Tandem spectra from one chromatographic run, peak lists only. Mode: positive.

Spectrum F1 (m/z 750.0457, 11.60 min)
Ion m/z = 748.5209, 747.8523, 746.8401, 712.3784, 711.3748, 710.3817, 709.3772, 693.3463, 683.4272, 158.9629
rel_int = 93, 182, 155, 268, 426, 337, 999, 80, 66, 64

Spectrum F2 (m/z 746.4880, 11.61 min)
Ion m/z = 744.8378, 711.3760, 710.3835, 709.3766, 689.5120, 401.9327, 330.1536, 320.8577, 226.9529, 158.9678
rel_int = 135, 92, 336, 999, 77, 80, 88, 78, 100, 92

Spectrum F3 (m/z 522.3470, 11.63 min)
Ion m/z = 520.5770, 519.5594, 492.5500, 456.3264, 455.3026, 388.8484, 271.3199, 270.3168, 254.2839, 115.1233
rel_int = 595, 348, 342, 516, 999, 623, 359, 657, 595, 342

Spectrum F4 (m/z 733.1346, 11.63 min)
Ion m/z = 731.5169, 730.5159, 674.4597, 673.4562, 561.3327, 430.9083, 297.0956, 279.0876, 226.9508, 158.9611
rel_int = 390, 458, 449, 698, 999, 497, 384, 836, 709, 579

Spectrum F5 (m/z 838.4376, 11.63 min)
Ion m/z = 702.8634, 634.8683, 566.8859, 498.8965, 430.9116, 362.9253, 265.9640, 228.9571, 226.9519, 158.9647
rel_int = 265, 121, 499, 122, 216, 147, 146, 146, 999, 162

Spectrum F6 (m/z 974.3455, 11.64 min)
Ion m/z = 972.7399, 772.8301, 703.8620, 702.8641, 498.9016, 430.9080, 362.9235, 265.9635, 226.9516, 158.9645
rel_int = 141, 184, 150, 220, 143, 184, 357, 160, 999, 304

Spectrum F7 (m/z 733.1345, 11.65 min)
Ion m/z = 731.5256, 730.5212, 674.4679, 673.4707, 561.3417, 430.9134, 279.0881, 233.0791, 226.9523, 205.0878
rel_int = 419, 623, 595, 345, 555, 469, 999, 373, 527, 361

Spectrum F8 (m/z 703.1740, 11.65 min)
Ion m/z = 701.3920, 592.3922, 591.3886, 498.9020, 461.2545, 430.9154, 362.9280, 345.1693, 226.9501, 158.9650
rel_int = 274, 278, 546, 507, 192, 999, 760, 214, 855, 531

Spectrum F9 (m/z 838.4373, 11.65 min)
Ion m/z = 835.5721, 770.8542, 634.8712, 566.8878, 494.5623, 430.9119, 362.9672, 362.9241, 226.9520, 158.9619
rel_int = 177, 145, 295, 455, 218, 186, 122, 254, 999, 278

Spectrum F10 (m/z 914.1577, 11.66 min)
Ion m/z = 910.6547, 856.5953, 854.5618, 495.5686, 494.5653, 452.5216, 437.1709, 332.1883, 265.9613, 226.9524
rel_int = 118, 122, 109, 387, 999, 126, 99, 102, 151, 152

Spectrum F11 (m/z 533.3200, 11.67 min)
Ion m/z = 531.3598, 529.8267, 398.3765, 363.1621, 362.9194, 284.3373, 284.2926, 254.2811, 226.9501, 96.0819
rel_int = 999, 384, 536, 331, 450, 635, 542, 463, 853, 350

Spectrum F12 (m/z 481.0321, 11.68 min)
Ion m/z = 479.3229, 479.2563, 478.2869, 465.5081, 442.3024, 441.2981, 357.1965, 245.1120, 189.0888, 107.0862
rel_int = 223, 261, 192, 161, 375, 999, 149, 149, 155, 171

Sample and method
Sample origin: Cyanobacteria
Acquired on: maXis
Preparation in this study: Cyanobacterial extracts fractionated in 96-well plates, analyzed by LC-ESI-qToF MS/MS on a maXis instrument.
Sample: method: LC-ESI-qToF MS/MS, maXis
Data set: Cyanobacteria
Accession: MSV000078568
